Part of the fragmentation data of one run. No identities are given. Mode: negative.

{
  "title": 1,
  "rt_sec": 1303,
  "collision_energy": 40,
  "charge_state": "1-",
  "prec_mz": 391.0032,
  "data": [[108.990, 62], [124.999, 66], [125.062, 55], [132.033, 9], [136.986, 38], [140.990, 100], [159.909, 5], [166.069, 7], [180.006, 63], [186.050, 5], [187.033, 25], [189.900, 83], [189.932, 8], [190.987, 49], [191.130, 8], [211.964, 63], [215.934, 5], [216.986, 37], [226.996, 65], [230.987, 24], [245.164, 5], [252.989, 56], [272.099, 5], [283.003, 28], [283.907, 6], [302.981, 17], [361.398, 10], [378.341, 7]]
}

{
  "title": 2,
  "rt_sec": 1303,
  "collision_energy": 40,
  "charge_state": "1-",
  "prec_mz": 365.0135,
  "data": [[106.050, 4], [117.123, 3], [119.010, 20], [120.988, 60], [121.997, 36], [161.002, 26], [172.077, 8], [173.013, 4], [182.201, 6], [183.852, 3], [194.989, 25], [201.000, 100], [201.011, 77], [201.052, 4], [203.786, 39], [206.770, 4], [217.049, 4], [235.991, 52], [240.985, 62], [276.988, 16], [284.993, 55], [285.027, 3], [296.989, 3], [318.132, 4], [327.035, 3], [328.099, 3], [329.707, 8], [358.187, 4]]
}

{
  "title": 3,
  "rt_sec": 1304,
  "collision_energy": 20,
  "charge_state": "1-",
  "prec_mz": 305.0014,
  "data": [[100.043, 5], [102.018, 5], [118.923, 6], [118.993, 95], [135.159, 8], [137.837, 6], [155.097, 89], [155.151, 4], [160.847, 4], [169.990, 48], [171.838, 4], [178.795, 5], [178.995, 32], [180.926, 5], [181.004, 38], [199.207, 22], [207.110, 5], [216.992, 16], [236.996, 100], [238.047, 6], [256.807, 5], [261.824, 5], [267.849, 7], [271.829, 6], [287.875, 5], [293.733, 7], [297.834, 8], [299.962, 4]]
}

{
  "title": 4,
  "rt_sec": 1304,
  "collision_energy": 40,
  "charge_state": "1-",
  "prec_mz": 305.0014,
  "data": [[102.880, 4], [118.133, 3], [124.067, 4], [128.996, 100], [140.993, 63], [150.831, 6], [156.073, 5], [157.177, 5], [159.996, 87], [191.067, 62], [194.175, 3], [197.001, 54], [197.044, 3], [199.104, 4], [199.802, 6], [230.133, 4], [234.984, 66], [237.779, 10], [245.998, 3], [247.976, 3], [249.879, 4], [253.713, 4], [262.043, 4], [266.049, 3], [281.341, 3], [287.781, 3], [294.350, 4], [301.023, 3]]
}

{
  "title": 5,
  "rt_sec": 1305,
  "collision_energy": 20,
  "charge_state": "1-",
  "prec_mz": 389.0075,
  "data": [[102.998, 70], [124.986, 69], [129.052, 59], [132.005, 86], [151.879, 9], [195.001, 33], [195.140, 43], [203.048, 30], [209.001, 36], [209.021, 10], [216.988, 23], [220.983, 90], [225.037, 40], [236.993, 23], [244.984, 58], [273.995, 9], [280.981, 97], [281.155, 24], [281.847, 18], [288.988, 76], [301.148, 16], [301.985, 45], [308.995, 19], [328.705, 34], [328.983, 89], [348.970, 34], [349.017, 45], [369.034, 100]]
}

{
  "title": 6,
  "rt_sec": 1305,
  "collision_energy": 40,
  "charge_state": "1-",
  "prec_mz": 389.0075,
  "data": [[116.995, 76], [117.033, 4], [132.053, 4], [152.046, 4], [153.077, 4], [161.001, 27], [176.991, 24], [178.998, 100], [181.142, 13], [186.109, 3], [203.868, 51], [217.008, 25], [217.038, 4], [217.910, 5], [221.000, 38], [223.987, 8], [228.127, 21], [252.992, 59], [253.038, 4], [272.220, 15], [326.847, 3], [338.796, 6], [350.282, 5], [361.749, 7], [377.759, 4], [380.718, 4], [382.796, 4], [387.436, 4]]
}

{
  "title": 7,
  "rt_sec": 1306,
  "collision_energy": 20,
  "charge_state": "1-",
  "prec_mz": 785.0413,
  "data": [[213.017, 93], [224.994, 86], [227.014, 87], [239.013, 78], [304.982, 64], [313.009, 82], [331.003, 91], [345.019, 82], [379.351, 100], [395.126, 75], [396.007, 90], [399.039, 77], [461.010, 59], [471.023, 67], [491.035, 93], [500.994, 63], [535.057, 55], [581.023, 94], [583.308, 74], [597.214, 72], [602.997, 57], [614.806, 56], [616.993, 70], [641.043, 55], [693.995, 99], [724.577, 91], [765.008, 83], [785.034, 81]]
}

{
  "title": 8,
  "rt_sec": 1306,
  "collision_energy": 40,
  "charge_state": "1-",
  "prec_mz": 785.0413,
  "data": [[128.997, 50], [135.079, 66], [136.984, 60], [205.012, 46], [214.975, 72], [221.006, 37], [250.988, 75], [260.976, 72], [282.996, 100], [310.992, 83], [345.032, 66], [348.988, 54], [370.994, 54], [373.011, 39], [374.988, 56], [395.014, 57], [413.017, 45], [433.025, 60], [444.997, 48], [484.993, 47], [512.029, 53], [513.004, 52], [520.977, 38], [549.975, 84], [558.997, 39], [578.983, 63], [587.619, 44], [657.048, 39]]
}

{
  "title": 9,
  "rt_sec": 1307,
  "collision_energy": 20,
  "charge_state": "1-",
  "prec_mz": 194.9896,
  "data": [[102.936, 5], [107.901, 8], [116.997, 100], [117.138, 6], [119.005, 5], [119.958, 20], [122.946, 7], [131.024, 14], [131.060, 12], [131.961, 6], [133.824, 6], [139.864, 10], [140.160, 5], [141.952, 10], [145.092, 6], [149.051, 6], [153.886, 6], [167.970, 10], [168.168, 5], [174.108, 19], [180.908, 5], [186.169, 7], [190.931, 5]]
}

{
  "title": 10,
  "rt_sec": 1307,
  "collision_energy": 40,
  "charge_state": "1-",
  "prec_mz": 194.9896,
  "data": [[106.979, 100], [108.930, 62], [111.052, 33], [116.927, 38], [124.166, 37], [128.836, 33], [129.839, 29], [140.045, 37], [146.040, 93], [147.924, 50], [148.966, 29], [171.116, 21], [193.120, 67]]
}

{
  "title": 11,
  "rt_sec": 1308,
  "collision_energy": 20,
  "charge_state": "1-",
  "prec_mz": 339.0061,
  "data": [[100.957, 6], [102.852, 44], [104.875, 10], [106.911, 10], [113.061, 91], [120.993, 39], [124.997, 43], [128.994, 52], [142.890, 6], [163.002, 10], [164.997, 48], [165.992, 23], [183.004, 21], [187.000, 100], [194.985, 34], [202.989, 31], [205.006, 54], [214.998, 65], [218.985, 39], [220.174, 10], [227.272, 7], [230.982, 6], [231.008, 76], [269.007, 39], [269.028, 10], [295.228, 14], [298.981, 55], [327.331, 6]]
}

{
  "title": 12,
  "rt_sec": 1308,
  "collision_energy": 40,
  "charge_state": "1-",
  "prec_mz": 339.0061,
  "data": [[106.146, 5], [116.995, 100], [117.017, 7], [118.001, 4], [126.894, 5], [129.121, 5], [129.849, 4], [147.085, 19], [149.906, 4], [150.170, 4], [163.990, 87], [177.969, 4], [178.987, 62], [183.010, 73], [206.031, 3], [225.744, 3], [228.988, 11], [237.286, 3], [258.997, 77], [259.058, 3], [286.126, 3], [291.972, 4], [298.873, 3], [300.824, 9], [303.186, 6], [313.737, 4], [313.909, 6], [320.143, 3]]
}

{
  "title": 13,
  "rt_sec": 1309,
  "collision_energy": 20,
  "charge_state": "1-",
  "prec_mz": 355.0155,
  "data": [[130.015, 3], [137.824, 4], [155.027, 3], [174.903, 3], [183.138, 57], [189.969, 6], [204.985, 10], [211.034, 42], [217.010, 40], [229.013, 25], [231.002, 100], [251.013, 56], [251.057, 6], [251.143, 7], [257.192, 29], [263.729, 7], [264.056, 6], [266.991, 23], [270.102, 5], [272.972, 9], [289.009, 24], [292.190, 4], [293.971, 13], [294.999, 28], [295.149, 30], [311.259, 31], [330.985, 6], [346.292, 3]]
}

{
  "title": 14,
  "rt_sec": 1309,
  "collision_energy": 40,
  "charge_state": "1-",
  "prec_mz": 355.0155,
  "data": [[124.051, 100], [133.845, 6], [137.864, 4], [140.992, 62], [142.995, 16], [164.854, 22], [193.004, 6], [199.006, 84], [199.035, 8], [205.196, 4], [206.835, 5], [210.948, 9], [210.993, 37], [214.022, 5], [225.243, 5], [227.084, 7], [227.959, 4], [264.985, 53], [276.043, 4], [278.979, 54], [279.897, 4], [282.900, 7], [283.304, 4], [285.131, 5], [288.001, 55], [288.719, 8], [311.745, 5], [339.404, 6]]
}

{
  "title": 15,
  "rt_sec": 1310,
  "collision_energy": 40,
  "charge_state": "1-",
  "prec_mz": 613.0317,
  "data": [[146.988, 73], [192.991, 84], [213.014, 63], [215.081, 59], [216.990, 36], [220.980, 47], [222.995, 44], [240.987, 100], [251.206, 45], [258.997, 78], [291.006, 47], [333.987, 61], [334.989, 35], [354.021, 72], [356.995, 84], [358.995, 63], [365.001, 36], [379.991, 36], [385.023, 41], [388.981, 41], [401.015, 35], [408.992, 48], [420.980, 46], [440.994, 59], [448.981, 58], [457.012, 64], [464.444, 56], [467.008, 51]]
}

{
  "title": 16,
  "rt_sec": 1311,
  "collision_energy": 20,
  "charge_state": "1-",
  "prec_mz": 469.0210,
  "data": [[128.995, 14], [144.992, 19], [152.996, 18], [190.997, 51], [229.005, 6], [230.123, 13], [233.005, 8], [278.985, 13], [280.981, 47], [284.995, 100], [285.146, 13], [304.997, 64], [305.036, 7], [319.989, 21], [339.025, 17], [346.990, 24], [348.980, 38], [351.039, 8], [364.987, 39], [365.076, 20], [368.985, 20], [379.367, 22], [383.335, 33], [388.975, 22], [405.270, 22], [414.888, 6], [429.372, 7], [466.212, 8]]
}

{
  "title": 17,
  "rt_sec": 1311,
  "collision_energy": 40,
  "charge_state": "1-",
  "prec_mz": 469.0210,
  "data": [[126.973, 7], [142.994, 66], [214.991, 100], [225.981, 31], [232.009, 73], [250.012, 51], [251.228, 6], [260.995, 39], [264.991, 73], [278.980, 75], [284.994, 90], [285.803, 20], [288.990, 50], [291.122, 13], [292.185, 9], [294.711, 7], [303.065, 6], [313.676, 7], [342.065, 35], [351.689, 8], [381.333, 62], [389.003, 34], [400.676, 17], [405.833, 8], [419.505, 7], [439.418, 9], [441.692, 24], [447.516, 36]]
}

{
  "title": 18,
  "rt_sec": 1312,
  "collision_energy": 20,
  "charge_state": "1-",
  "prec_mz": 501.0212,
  "data": [[112.984, 45], [178.995, 54], [188.994, 36], [193.008, 36], [198.997, 55], [202.988, 39], [226.990, 45], [231.993, 35], [242.983, 69], [257.038, 41], [265.065, 48], [283.006, 35], [283.043, 58], [285.985, 44], [286.985, 51], [293.139, 35], [294.999, 71], [296.993, 47], [300.993, 53], [316.996, 62], [328.980, 36], [337.007, 97], [353.986, 49], [357.979, 40], [380.970, 100], [381.012, 47], [489.977, 51], [501.019, 46]]
}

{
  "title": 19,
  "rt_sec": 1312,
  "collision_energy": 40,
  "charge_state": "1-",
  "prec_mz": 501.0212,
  "data": [[104.997, 52], [122.006, 73], [123.044, 44], [144.009, 17], [163.002, 48], [195.995, 49], [208.995, 41], [222.998, 29], [225.000, 47], [228.993, 43], [253.062, 80], [264.987, 37], [268.983, 49], [273.014, 16], [276.991, 47], [278.990, 58], [283.033, 59], [287.010, 100], [287.984, 57], [292.983, 78], [296.984, 30], [297.016, 89], [335.014, 54], [339.066, 55], [340.976, 20], [364.985, 37], [376.320, 17], [392.980, 20]]
}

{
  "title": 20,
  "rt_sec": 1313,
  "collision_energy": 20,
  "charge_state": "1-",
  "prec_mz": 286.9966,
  "data": [[103.049, 3], [103.074, 4], [109.064, 100], [115.033, 3], [137.975, 4], [156.050, 4], [160.953, 5], [165.957, 11], [167.929, 5], [168.186, 10], [170.987, 21], [180.212, 6], [184.054, 4], [186.995, 53], [187.010, 28], [214.244, 15], [218.989, 99], [225.150, 86], [226.997, 76], [227.042, 12], [238.997, 66], [245.224, 5], [253.000, 5], [257.136, 4], [260.257, 7], [261.020, 9], [265.975, 4], [266.984, 73]]
}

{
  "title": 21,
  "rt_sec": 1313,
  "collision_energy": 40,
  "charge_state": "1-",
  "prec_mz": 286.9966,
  "data": [[101.110, 6], [102.999, 100], [112.150, 3], [118.111, 2], [124.001, 4], [128.991, 13], [147.903, 3], [149.948, 4], [151.969, 18], [156.991, 90], [159.812, 9], [170.985, 44], [174.824, 5], [177.834, 2], [191.051, 3], [196.907, 3], [200.062, 5], [220.861, 8], [223.862, 5], [227.958, 4], [231.051, 3], [242.190, 4], [243.143, 7], [250.121, 7], [267.940, 4], [268.236, 3], [271.086, 30], [271.859, 3]]
}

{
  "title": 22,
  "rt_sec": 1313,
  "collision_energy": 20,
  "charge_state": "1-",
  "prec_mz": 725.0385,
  "data": [[125.020, 45], [138.017, 100], [187.105, 46], [264.991, 71], [268.996, 73], [284.996, 69], [358.058, 51], [358.095, 57], [363.003, 85], [379.222, 54], [389.008, 49], [440.973, 94], [441.000, 65], [451.231, 94], [459.497, 48], [464.997, 41], [481.029, 59], [496.974, 54], [541.006, 44], [557.994, 61], [559.042, 52], [622.110, 46], [645.047, 78], [698.074, 48], [705.009, 43], [705.079, 43], [706.052, 92], [725.029, 78]]
}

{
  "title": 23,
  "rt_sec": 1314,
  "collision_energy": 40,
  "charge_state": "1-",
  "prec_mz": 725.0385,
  "data": [[111.042, 78], [216.986, 38], [217.008, 40], [241.033, 40], [250.154, 69], [276.990, 82], [283.223, 60], [285.011, 58], [302.987, 45], [312.980, 62], [340.963, 100], [341.005, 84], [353.021, 71], [354.997, 42], [362.980, 65], [364.984, 90], [390.946, 35], [408.385, 40], [410.906, 37], [430.977, 45], [432.987, 46], [450.969, 79], [452.997, 37], [461.017, 47], [472.993, 35], [480.949, 50], [505.028, 63], [524.999, 56]]
}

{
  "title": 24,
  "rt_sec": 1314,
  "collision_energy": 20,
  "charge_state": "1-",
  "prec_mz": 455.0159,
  "data": [[101.047, 67], [111.039, 34], [143.013, 24], [166.994, 30], [187.098, 100], [206.113, 52], [238.059, 68], [243.002, 28], [250.993, 49], [255.022, 39], [260.997, 56], [265.963, 28], [270.794, 32], [275.022, 35], [280.975, 36], [288.993, 48], [290.984, 99], [304.965, 29], [310.974, 84], [323.194, 75], [326.985, 25], [335.001, 24], [347.001, 53], [374.989, 46], [375.031, 65], [394.997, 45], [395.318, 28], [409.926, 60]]
}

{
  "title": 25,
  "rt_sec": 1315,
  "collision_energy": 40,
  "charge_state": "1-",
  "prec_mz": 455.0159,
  "data": [[111.045, 97], [118.122, 6], [118.995, 100], [170.985, 91], [186.994, 50], [190.992, 54], [223.999, 29], [224.998, 49], [226.990, 33], [249.226, 12], [254.978, 32], [271.085, 6], [278.984, 7], [279.942, 24], [283.984, 24], [284.939, 14], [287.976, 72], [290.987, 52], [296.995, 43], [307.001, 93], [310.992, 38], [318.385, 6], [319.258, 53], [326.219, 10], [350.994, 48], [360.117, 7], [390.956, 7], [407.989, 19]]
}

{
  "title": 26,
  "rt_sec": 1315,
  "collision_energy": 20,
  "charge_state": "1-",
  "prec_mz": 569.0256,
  "data": [[145.051, 93], [147.008, 69], [232.978, 51], [265.176, 55], [288.982, 50], [289.007, 46], [292.976, 46], [293.992, 61], [296.997, 72], [313.038, 47], [324.983, 89], [325.064, 81], [329.019, 40], [340.996, 55], [342.984, 43], [394.999, 44], [404.995, 99], [407.016, 92], [410.374, 41], [419.016, 40], [420.985, 53], [425.000, 76], [426.009, 67], [469.020, 55], [483.363, 46], [489.028, 49], [548.977, 65], [569.022, 100]]
}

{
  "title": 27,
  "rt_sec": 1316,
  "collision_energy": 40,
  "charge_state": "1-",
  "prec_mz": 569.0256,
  "data": [[141.911, 38], [168.990, 47], [176.996, 88], [192.966, 46], [204.990, 81], [225.071, 43], [238.991, 97], [243.161, 73], [280.699, 34], [291.005, 74], [306.971, 45], [307.987, 38], [314.984, 79], [317.027, 77], [320.973, 79], [325.003, 53], [330.996, 97], [345.019, 37], [354.971, 59], [380.982, 53], [385.006, 36], [395.984, 61], [399.010, 44], [401.008, 33], [403.019, 64], [411.355, 47], [418.989, 100], [425.019, 62]]
}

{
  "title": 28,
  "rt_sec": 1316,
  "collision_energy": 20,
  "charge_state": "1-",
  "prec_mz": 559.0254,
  "data": [[109.031, 57], [112.985, 76], [128.998, 48], [169.049, 44], [180.991, 50], [187.021, 41], [189.989, 73], [194.005, 54], [199.061, 84], [210.089, 48], [221.065, 65], [224.996, 55], [285.063, 49], [286.987, 72], [299.186, 67], [335.001, 47], [355.149, 43], [367.019, 91], [378.980, 61], [383.029, 45], [435.006, 42], [436.987, 94], [459.004, 66], [467.342, 71], [499.039, 43], [513.270, 41], [538.980, 48], [539.041, 100]]
}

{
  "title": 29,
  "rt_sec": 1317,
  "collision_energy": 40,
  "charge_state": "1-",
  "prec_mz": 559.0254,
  "data": [[138.071, 25], [142.993, 29], [154.994, 43], [163.113, 29], [185.081, 27], [197.005, 61], [198.997, 59], [218.002, 53], [240.992, 22], [250.996, 61], [252.006, 59], [255.008, 48], [259.000, 41], [266.984, 57], [286.992, 50], [288.000, 26], [314.989, 65], [326.981, 50], [330.997, 27], [340.986, 29], [347.012, 52], [352.983, 34], [354.977, 39], [356.991, 23], [359.987, 31], [374.989, 100], [400.013, 36], [412.981, 44]]
}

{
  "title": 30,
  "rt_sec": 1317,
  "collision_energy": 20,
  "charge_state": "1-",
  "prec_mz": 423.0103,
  "data": [[127.037, 49], [127.059, 6], [176.994, 65], [186.182, 5], [204.050, 6], [204.991, 36], [219.005, 38], [220.967, 54], [240.106, 9], [254.995, 30], [256.980, 20], [257.003, 35], [278.986, 100], [279.246, 10], [279.751, 5], [281.021, 8], [291.343, 13], [303.026, 16], [322.973, 57], [335.330, 56], [342.981, 77], [343.335, 12], [350.668, 14], [379.356, 22], [395.236, 24], [402.982, 46], [403.994, 10], [417.201, 6]]
}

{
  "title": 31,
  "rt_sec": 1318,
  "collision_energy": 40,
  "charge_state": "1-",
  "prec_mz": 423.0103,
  "data": [[110.977, 52], [163.989, 48], [206.992, 31], [207.266, 6], [207.867, 6], [216.014, 51], [217.029, 66], [221.745, 5], [223.000, 36], [230.990, 70], [246.996, 19], [248.999, 33], [250.990, 14], [259.996, 100], [267.246, 5], [279.002, 23], [283.001, 17], [293.834, 5], [297.271, 7], [314.983, 28], [317.282, 5], [327.815, 10], [329.655, 5], [352.910, 5], [364.901, 7], [374.240, 4], [398.475, 5], [420.367, 4]]
}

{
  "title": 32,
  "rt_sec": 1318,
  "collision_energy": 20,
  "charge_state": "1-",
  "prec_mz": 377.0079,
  "data": [[121.107, 26], [143.048, 16], [188.997, 26], [202.990, 51], [203.009, 67], [208.982, 37], [224.018, 41], [224.043, 9], [225.031, 38], [231.273, 9], [236.997, 9], [248.875, 12], [266.717, 32], [269.190, 56], [274.992, 60], [280.994, 100], [281.026, 13], [288.995, 88], [294.985, 12], [301.043, 49], [301.083, 9], [313.009, 35], [316.987, 13], [320.797, 9], [328.979, 86], [333.986, 32], [355.127, 11], [360.001, 47]]
}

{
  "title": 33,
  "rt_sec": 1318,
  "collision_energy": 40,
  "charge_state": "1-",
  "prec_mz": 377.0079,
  "data": [[115.003, 100], [123.070, 5], [128.994, 73], [186.017, 49], [189.031, 13], [190.986, 29], [191.014, 5], [200.989, 61], [222.996, 61], [223.019, 19], [224.185, 7], [232.167, 5], [246.978, 65], [247.806, 7], [268.985, 76], [269.000, 99], [269.218, 7], [271.057, 7], [273.294, 6], [273.970, 22], [285.872, 7], [293.262, 6], [300.987, 42], [303.029, 5], [324.175, 10], [352.890, 8], [358.957, 6], [360.223, 6]]
}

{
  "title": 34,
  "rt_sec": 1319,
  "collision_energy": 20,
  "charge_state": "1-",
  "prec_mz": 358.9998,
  "data": [[121.007, 9], [145.016, 100], [147.865, 6], [155.963, 5], [157.195, 5], [184.999, 36], [187.097, 49], [194.983, 73], [195.053, 6], [206.975, 6], [222.999, 39], [224.784, 8], [227.164, 78], [227.194, 11], [232.900, 41], [254.983, 19], [257.047, 49], [257.071, 6], [259.154, 47], [274.988, 76], [278.992, 72], [287.203, 7], [298.234, 62], [299.908, 6], [311.016, 19], [315.194, 30], [318.994, 15], [333.994, 5]]
}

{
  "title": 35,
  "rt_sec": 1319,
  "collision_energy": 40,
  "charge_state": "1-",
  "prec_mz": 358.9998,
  "data": [[126.902, 4], [131.969, 29], [132.987, 46], [148.013, 5], [155.803, 4], [169.094, 7], [171.212, 9], [178.991, 16], [179.028, 5], [183.866, 10], [184.998, 45], [188.989, 26], [191.197, 5], [194.966, 55], [204.990, 92], [205.029, 6], [211.063, 96], [211.117, 5], [222.995, 14], [224.998, 48], [233.005, 100], [242.987, 27], [271.002, 83], [274.729, 5], [299.673, 12], [300.064, 26], [302.944, 5], [337.651, 6]]
}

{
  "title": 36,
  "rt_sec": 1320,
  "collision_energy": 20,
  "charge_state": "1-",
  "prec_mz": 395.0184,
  "data": [[101.114, 6], [118.994, 57], [119.019, 22], [120.991, 41], [130.866, 7], [140.873, 6], [145.893, 5], [158.943, 5], [164.992, 39], [168.897, 10], [199.020, 48], [211.224, 5], [216.265, 5], [220.008, 58], [223.005, 8], [226.999, 68], [242.780, 6], [248.076, 100], [250.996, 7], [284.018, 44], [288.985, 46], [289.006, 6], [306.982, 38], [308.965, 11], [329.404, 69], [329.890, 10], [360.348, 9], [370.771, 11]]
}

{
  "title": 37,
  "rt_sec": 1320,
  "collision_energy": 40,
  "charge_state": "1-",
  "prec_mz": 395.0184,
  "data": [[103.859, 44], [111.081, 6], [131.123, 8], [142.103, 7], [154.923, 7], [161.999, 78], [177.098, 11], [179.121, 9], [192.088, 7], [193.003, 36], [202.994, 56], [204.993, 100], [205.024, 18], [235.773, 7], [237.987, 47], [257.956, 15], [257.987, 71], [262.826, 12], [269.236, 6], [274.124, 7], [278.988, 42], [302.871, 7], [349.255, 68], [351.274, 11], [369.420, 8], [385.244, 7], [387.238, 7], [387.915, 30]]
}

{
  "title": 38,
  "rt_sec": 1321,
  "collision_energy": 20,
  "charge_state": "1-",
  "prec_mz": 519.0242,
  "data": [[115.878, 62], [139.075, 46], [143.070, 97], [176.999, 82], [226.979, 70], [234.998, 29], [250.994, 57], [253.989, 38], [255.023, 33], [258.014, 52], [260.983, 71], [278.983, 86], [320.992, 72], [326.986, 40], [327.004, 29], [334.991, 100], [341.000, 38], [352.974, 46], [355.000, 100], [358.976, 42], [374.988, 51], [393.971, 33], [394.992, 38], [395.029, 40], [439.003, 33], [459.072, 32], [478.983, 46], [498.998, 80]]
}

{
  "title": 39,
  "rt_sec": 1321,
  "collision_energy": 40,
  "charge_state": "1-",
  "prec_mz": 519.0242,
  "data": [[118.989, 71], [132.990, 81], [137.000, 36], [238.994, 56], [250.028, 74], [252.989, 24], [258.974, 35], [266.022, 61], [266.985, 53], [273.014, 28], [282.047, 14], [284.996, 44], [287.272, 53], [293.001, 61], [302.984, 84], [314.986, 97], [320.993, 36], [323.011, 42], [328.981, 47], [330.984, 43], [332.981, 36], [333.013, 52], [354.988, 82], [365.990, 75], [372.986, 54], [379.390, 12], [391.287, 100], [460.039, 14]]
}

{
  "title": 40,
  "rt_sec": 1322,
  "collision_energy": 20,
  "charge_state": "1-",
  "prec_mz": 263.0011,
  "data": [[112.076, 13], [113.939, 3], [119.137, 4], [128.088, 4], [130.984, 4], [149.124, 15], [155.005, 10], [157.871, 8], [159.005, 77], [159.033, 5], [159.878, 3], [161.946, 4], [166.994, 100], [174.067, 4], [180.227, 6], [181.853, 11], [202.153, 3], [211.932, 3], [214.992, 71], [215.029, 6], [221.259, 3], [226.948, 3], [239.842, 4], [242.988, 52], [243.024, 3], [252.066, 5], [255.162, 4], [256.134, 4]]
}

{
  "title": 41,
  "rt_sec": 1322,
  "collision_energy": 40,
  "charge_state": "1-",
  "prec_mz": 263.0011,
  "data": [[100.019, 17], [103.000, 9], [109.875, 14], [116.072, 12], [130.162, 16], [133.820, 13], [135.135, 25], [151.190, 13], [152.003, 10], [152.132, 17], [156.938, 9], [163.130, 18], [168.936, 13], [179.075, 14], [185.093, 27], [191.871, 12], [201.786, 17], [202.990, 100], [203.881, 17], [208.921, 21], [209.888, 14], [216.818, 10], [222.048, 9], [225.092, 9], [227.938, 14], [234.808, 14], [257.739, 10], [259.858, 14]]
}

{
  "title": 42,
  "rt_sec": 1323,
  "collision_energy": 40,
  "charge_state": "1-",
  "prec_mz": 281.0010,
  "data": [[108.097, 3], [112.980, 4], [114.965, 4], [116.998, 22], [117.014, 3], [122.034, 3], [149.164, 3], [152.995, 100], [158.974, 2], [158.983, 4], [163.037, 4], [164.050, 8], [170.135, 7], [175.866, 73], [177.185, 3], [180.100, 3], [190.055, 4], [193.778, 4], [200.164, 3], [207.807, 4], [225.014, 6], [243.784, 5], [248.984, 3], [251.029, 3], [258.907, 7], [261.121, 4], [265.709, 5], [273.989, 2]]
}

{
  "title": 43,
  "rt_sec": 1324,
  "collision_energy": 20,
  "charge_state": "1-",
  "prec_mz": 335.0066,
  "data": [[119.878, 15], [130.924, 6], [140.993, 94], [146.993, 89], [152.998, 76], [166.990, 40], [192.913, 6], [193.024, 10], [204.785, 9], [225.744, 6], [226.995, 100], [234.978, 71], [236.978, 67], [251.145, 9], [257.021, 42], [261.717, 8], [267.264, 8], [275.996, 59], [283.694, 6], [284.008, 36], [291.746, 8], [295.023, 76], [295.087, 7], [299.812, 6], [302.962, 10], [314.969, 65], [315.012, 9], [317.802, 6]]
}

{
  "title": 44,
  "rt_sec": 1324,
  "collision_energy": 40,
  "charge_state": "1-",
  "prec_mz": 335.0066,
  "data": [[104.997, 76], [106.849, 6], [114.998, 100], [119.160, 4], [124.924, 7], [125.052, 4], [140.993, 87], [173.897, 9], [177.016, 86], [187.002, 47], [187.138, 17], [190.991, 30], [224.821, 4], [228.280, 5], [230.026, 19], [253.098, 76], [258.901, 11], [260.991, 6], [283.122, 8], [284.064, 7], [285.262, 5], [288.223, 9], [296.264, 6], [296.797, 6], [299.963, 13], [318.733, 4], [321.771, 6], [326.067, 4]]
}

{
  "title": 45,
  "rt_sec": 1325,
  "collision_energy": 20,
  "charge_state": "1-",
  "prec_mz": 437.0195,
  "data": [[102.852, 14], [111.044, 100], [153.091, 34], [171.817, 10], [187.000, 66], [207.020, 10], [230.280, 19], [252.987, 89], [268.983, 63], [272.992, 42], [273.230, 15], [290.969, 29], [291.979, 40], [293.005, 67], [293.030, 40], [308.015, 14], [317.034, 14], [319.020, 92], [321.015, 22], [333.014, 39], [336.993, 37], [355.737, 12], [356.990, 27], [357.023, 7], [369.240, 14], [376.980, 14], [402.157, 35], [416.972, 26]]
}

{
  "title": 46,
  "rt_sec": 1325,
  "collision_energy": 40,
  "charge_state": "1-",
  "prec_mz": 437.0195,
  "data": [[104.989, 31], [121.066, 88], [152.110, 6], [159.005, 57], [164.994, 47], [181.008, 62], [183.004, 69], [193.802, 6], [202.014, 13], [216.987, 23], [220.980, 74], [222.880, 7], [229.975, 67], [237.179, 7], [252.989, 100], [256.997, 36], [265.996, 20], [271.001, 44], [273.035, 16], [283.122, 8], [285.133, 7], [300.739, 6], [306.982, 28], [329.031, 6], [357.004, 16], [365.970, 61], [392.124, 9], [429.138, 8]]
}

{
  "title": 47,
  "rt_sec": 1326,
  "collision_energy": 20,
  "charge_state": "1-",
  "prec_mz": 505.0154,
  "data": [[103.141, 84], [135.082, 87], [211.012, 95], [216.987, 77], [246.991, 20], [260.998, 78], [264.989, 54], [269.999, 78], [272.989, 22], [274.992, 19], [296.981, 54], [301.010, 87], [337.058, 36], [340.978, 58], [341.034, 58], [360.986, 100], [369.133, 19], [384.963, 79], [384.983, 61], [404.972, 32], [406.962, 20], [414.067, 23], [420.999, 62], [424.969, 51], [445.093, 19], [447.029, 37], [485.006, 95], [505.020, 50]]
}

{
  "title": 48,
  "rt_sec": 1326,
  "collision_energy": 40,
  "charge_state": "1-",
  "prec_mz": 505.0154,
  "data": [[123.046, 76], [130.041, 81], [130.082, 20], [143.069, 60], [166.993, 64], [178.991, 21], [204.994, 41], [226.997, 33], [229.026, 52], [233.000, 79], [264.984, 46], [270.014, 30], [270.999, 38], [281.969, 22], [282.999, 75], [284.992, 51], [290.980, 21], [292.988, 69], [306.257, 16], [327.048, 100], [332.988, 38], [359.129, 13], [360.381, 16], [360.990, 55], [364.976, 13], [373.978, 24], [379.721, 27], [429.224, 14]]
}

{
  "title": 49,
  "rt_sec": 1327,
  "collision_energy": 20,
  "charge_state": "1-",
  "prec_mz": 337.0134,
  "data": [[102.102, 8], [108.915, 5], [116.098, 19], [116.931, 7], [144.990, 55], [149.022, 5], [167.160, 6], [170.190, 6], [183.008, 27], [209.252, 5], [221.021, 5], [241.752, 8], [242.943, 6], [247.795, 6], [252.991, 32], [253.713, 5], [260.060, 5], [266.986, 41], [276.290, 14], [276.973, 100], [280.257, 18], [284.980, 7], [315.310, 8], [316.026, 5], [317.003, 25], [319.244, 70], [321.944, 5], [335.323, 10]]
}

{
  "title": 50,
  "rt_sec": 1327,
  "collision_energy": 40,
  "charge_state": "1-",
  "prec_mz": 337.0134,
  "data": [[100.085, 4], [100.995, 6], [116.999, 8], [141.034, 31], [143.893, 4], [154.975, 6], [166.204, 4], [174.784, 9], [182.144, 18], [199.988, 13], [204.986, 100], [205.021, 7], [209.826, 8], [215.775, 6], [236.799, 5], [236.998, 36], [238.874, 4], [238.998, 4], [242.147, 5], [242.732, 5], [247.084, 16], [258.055, 4], [261.796, 4], [281.149, 7], [284.898, 4], [292.126, 4], [319.727, 10], [335.394, 4]]
}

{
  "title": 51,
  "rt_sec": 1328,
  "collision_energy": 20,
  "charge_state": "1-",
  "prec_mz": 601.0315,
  "data": [[112.985, 66], [219.005, 49], [290.988, 54], [331.035, 58], [342.966, 31], [350.988, 33], [356.994, 48], [364.998, 30], [374.982, 43], [376.984, 100], [377.381, 37], [379.032, 31], [389.973, 45], [414.983, 43], [416.989, 37], [417.015, 37], [429.029, 50], [432.986, 30], [437.000, 100], [438.195, 43], [441.008, 41], [455.015, 60], [463.976, 32], [474.999, 45], [477.007, 33], [496.929, 30], [555.361, 37], [583.047, 36]]
}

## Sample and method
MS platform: Agilent 6560 Ion Mobility
Preparation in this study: Cell lysis, methanol protein precipitation, MTBE liquid-liquid extraction with SPLASH LIPIDOMIX; hydrophobic phase analysed by reversed-phase LC-MS (Hypersil GOLD aQ) on Agilent 6560 ion mobility, negative mode.
Method: negative mode, DDA, reversed phase lipidomics
Run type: pooled QC
Sample: material: Kidney; chromatography: Reversed phase; Thermo Hypersil GOLD aQ (100 x 2.1mm,1.9um)
Title: Hypertonic stress promotes intracellular lipid accumulation via glutamine anaplerosis
